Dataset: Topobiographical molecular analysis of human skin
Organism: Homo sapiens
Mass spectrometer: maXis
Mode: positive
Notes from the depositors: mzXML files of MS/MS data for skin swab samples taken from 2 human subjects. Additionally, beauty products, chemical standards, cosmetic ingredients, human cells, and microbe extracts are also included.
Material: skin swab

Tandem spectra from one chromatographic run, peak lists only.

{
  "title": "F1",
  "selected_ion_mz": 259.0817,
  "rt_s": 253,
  "mass": [250.076, 245.071, 208.140, 173.152, 164.079, 163.077, 149.132, 118.098, 109.098, 106.037],
  "int": [666, 666, 999, 692, 743, 974, 845, 666, 717, 794]
}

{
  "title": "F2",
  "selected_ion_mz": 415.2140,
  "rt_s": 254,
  "mass": [397.224, 261.105, 259.091, 245.137, 227.125, 190.114, 189.105, 171.099, 153.099, 125.095],
  "int": [212, 242, 284, 248, 999, 212, 236, 563, 218, 284]
}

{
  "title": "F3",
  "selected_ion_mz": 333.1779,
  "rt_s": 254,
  "mass": [297.124, 278.220, 266.705, 261.175, 236.097, 235.136, 150.061, 149.058, 115.074, 105.032],
  "int": [47, 45, 45, 45, 47, 51, 224, 999, 75, 207]
}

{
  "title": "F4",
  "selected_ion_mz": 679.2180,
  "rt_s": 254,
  "mass": [472.193, 471.190, 367.142, 366.139, 365.134, 338.106, 337.101, 271.158, 163.073, 149.062],
  "int": [72, 98, 98, 256, 999, 206, 707, 69, 91, 93]
}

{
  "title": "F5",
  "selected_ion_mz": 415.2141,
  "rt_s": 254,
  "mass": [398.223, 397.225, 261.106, 259.094, 245.143, 227.127, 189.112, 171.099, 135.075, 125.094],
  "int": [315, 268, 845, 262, 232, 999, 375, 797, 280, 268]
}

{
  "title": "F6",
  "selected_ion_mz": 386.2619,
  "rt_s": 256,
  "mass": [362.137, 357.153, 340.286, 285.170, 233.078, 201.082, 182.091, 109.075, 109.026, 107.085],
  "int": [659, 659, 636, 613, 954, 613, 999, 704, 636, 613]
}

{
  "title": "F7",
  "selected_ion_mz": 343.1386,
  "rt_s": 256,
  "mass": [341.189, 251.124, 225.091, 189.098, 165.081, 164.077, 163.074, 153.126, 110.102, 105.032],
  "int": [69, 47, 47, 49, 55, 193, 999, 47, 47, 441]
}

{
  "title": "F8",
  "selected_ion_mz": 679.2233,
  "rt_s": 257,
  "mass": [395.239, 367.145, 366.137, 365.136, 338.107, 337.102, 261.110, 193.115, 139.074, 131.085],
  "int": [44, 114, 361, 999, 140, 578, 55, 62, 65, 84]
}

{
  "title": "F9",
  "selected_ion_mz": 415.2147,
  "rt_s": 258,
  "mass": [413.211, 398.216, 397.221, 363.257, 228.129, 227.126, 189.110, 171.098, 125.095, 97.098],
  "int": [96, 96, 396, 112, 212, 999, 359, 274, 186, 101]
}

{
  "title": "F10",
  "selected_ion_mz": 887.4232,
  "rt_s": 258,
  "mass": [772.464, 509.130, 457.238, 457.195, 456.227, 455.224, 267.119, 235.127, 199.110, 105.072],
  "int": [109, 124, 189, 132, 215, 999, 166, 124, 109, 155]
}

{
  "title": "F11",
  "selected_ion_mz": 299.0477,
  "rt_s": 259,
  "mass": [282.050, 281.050, 266.999, 258.246, 257.246, 227.019, 209.011, 190.996, 177.089, 105.033],
  "int": [319, 988, 675, 254, 556, 351, 356, 302, 999, 232]
}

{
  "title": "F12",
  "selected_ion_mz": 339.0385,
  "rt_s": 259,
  "mass": [337.157, 337.103, 303.235, 261.159, 259.120, 233.143, 198.063, 193.000, 132.930, 127.074],
  "int": [86, 999, 40, 37, 51, 37, 37, 40, 39, 42]
}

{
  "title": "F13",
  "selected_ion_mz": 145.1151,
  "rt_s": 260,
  "mass": [128.954, 127.114, 122.015, 117.090, 115.073, 109.100, 104.078, 104.009, 103.074, 94.001],
  "int": [163, 163, 183, 666, 333, 568, 274, 176, 999, 170]
}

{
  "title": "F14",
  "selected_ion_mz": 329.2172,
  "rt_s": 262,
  "mass": [311.218, 294.214, 293.211, 291.205, 195.139, 177.127, 153.089, 149.058, 139.112, 105.031],
  "int": [152, 163, 321, 100, 103, 105, 100, 999, 124, 368]
}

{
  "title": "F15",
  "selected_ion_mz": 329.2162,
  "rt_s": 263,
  "mass": [293.209, 275.194, 155.104, 151.081, 149.058, 140.112, 139.111, 133.098, 121.099, 105.033],
  "int": [436, 168, 100, 80, 999, 82, 165, 136, 147, 315]
}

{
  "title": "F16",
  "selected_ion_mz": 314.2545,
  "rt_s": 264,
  "mass": [295.220, 278.251, 245.068, 197.121, 182.169, 177.089, 150.062, 149.058, 148.054, 105.032],
  "int": [69, 93, 67, 69, 69, 237, 109, 999, 69, 136]
}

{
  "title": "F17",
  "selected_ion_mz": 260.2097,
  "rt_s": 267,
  "mass": [249.143, 242.207, 237.103, 213.178, 200.173, 199.167, 164.111, 141.117, 106.083, 105.068],
  "int": [184, 235, 162, 162, 419, 588, 309, 154, 999, 169]
}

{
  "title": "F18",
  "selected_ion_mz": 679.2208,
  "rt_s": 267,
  "mass": [676.364, 367.202, 367.141, 366.134, 365.134, 339.107, 338.108, 337.104, 319.185, 237.165],
  "int": [72, 60, 62, 267, 999, 54, 209, 548, 54, 60]
}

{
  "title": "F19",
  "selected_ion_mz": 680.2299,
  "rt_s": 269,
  "mass": [649.192, 413.157, 405.251, 401.242, 367.142, 366.137, 365.133, 338.103, 337.103, 195.112],
  "int": [55, 54, 54, 78, 73, 210, 999, 118, 685, 86]
}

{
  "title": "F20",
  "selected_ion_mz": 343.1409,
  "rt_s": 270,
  "mass": [326.174, 309.205, 226.210, 207.111, 165.081, 164.077, 163.073, 119.085, 106.035, 105.032],
  "int": [45, 39, 43, 31, 46, 134, 999, 38, 98, 291]
}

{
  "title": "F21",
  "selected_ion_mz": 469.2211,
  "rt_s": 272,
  "mass": [452.237, 437.211, 309.166, 274.824, 261.109, 227.134, 185.122, 179.105, 122.078, 118.068],
  "int": [510, 531, 531, 595, 999, 574, 510, 553, 510, 510]
}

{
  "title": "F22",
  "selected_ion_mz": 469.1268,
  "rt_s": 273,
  "mass": [467.258, 466.241, 266.189, 261.102, 251.162, 233.077, 219.103, 214.030, 211.056, 193.077],
  "int": [999, 622, 555, 666, 600, 910, 577, 533, 577, 577]
}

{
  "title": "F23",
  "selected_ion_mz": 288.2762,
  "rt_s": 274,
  "mass": [286.287, 271.267, 260.023, 253.186, 241.233, 236.137, 197.118, 157.085, 113.058, 106.082],
  "int": [999, 266, 319, 287, 510, 297, 255, 255, 446, 510]
}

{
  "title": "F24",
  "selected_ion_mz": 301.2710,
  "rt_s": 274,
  "mass": [265.178, 261.106, 258.249, 254.242, 241.233, 240.229, 216.857, 200.127, 177.091, 103.073],
  "int": [109, 87, 98, 109, 188, 999, 73, 79, 230, 67]
}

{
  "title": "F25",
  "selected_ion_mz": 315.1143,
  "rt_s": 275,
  "mass": [299.081, 251.077, 215.131, 203.111, 177.090, 149.058, 135.117, 123.040, 105.032, 95.046],
  "int": [70, 76, 82, 70, 627, 999, 79, 96, 560, 70]
}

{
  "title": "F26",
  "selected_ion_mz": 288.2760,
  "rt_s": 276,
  "mass": [273.254, 272.257, 254.246, 242.243, 241.234, 220.108, 202.152, 113.059, 109.101, 106.087],
  "int": [236, 999, 560, 216, 363, 204, 172, 223, 216, 420]
}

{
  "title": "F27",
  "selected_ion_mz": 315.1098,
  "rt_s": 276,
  "mass": [312.191, 295.048, 240.116, 178.090, 177.091, 171.024, 150.062, 149.058, 106.036, 105.033],
  "int": [62, 53, 55, 85, 568, 55, 178, 999, 104, 374]
}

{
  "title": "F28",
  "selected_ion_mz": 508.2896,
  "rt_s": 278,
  "mass": [491.284, 474.273, 473.272, 402.216, 401.216, 274.171, 273.168, 201.111, 111.042, 101.059],
  "int": [90, 285, 848, 204, 751, 149, 999, 307, 272, 72]
}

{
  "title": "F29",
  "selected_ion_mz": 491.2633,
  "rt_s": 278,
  "mass": [474.273, 473.271, 402.220, 401.215, 274.171, 273.168, 202.115, 201.110, 111.043, 101.058],
  "int": [237, 702, 234, 987, 240, 999, 87, 348, 166, 125]
}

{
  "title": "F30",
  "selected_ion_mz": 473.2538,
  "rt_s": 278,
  "mass": [401.216, 369.243, 249.193, 246.138, 245.138, 227.125, 202.114, 201.110, 137.131, 123.043],
  "int": [999, 255, 273, 292, 641, 330, 377, 933, 292, 273]
}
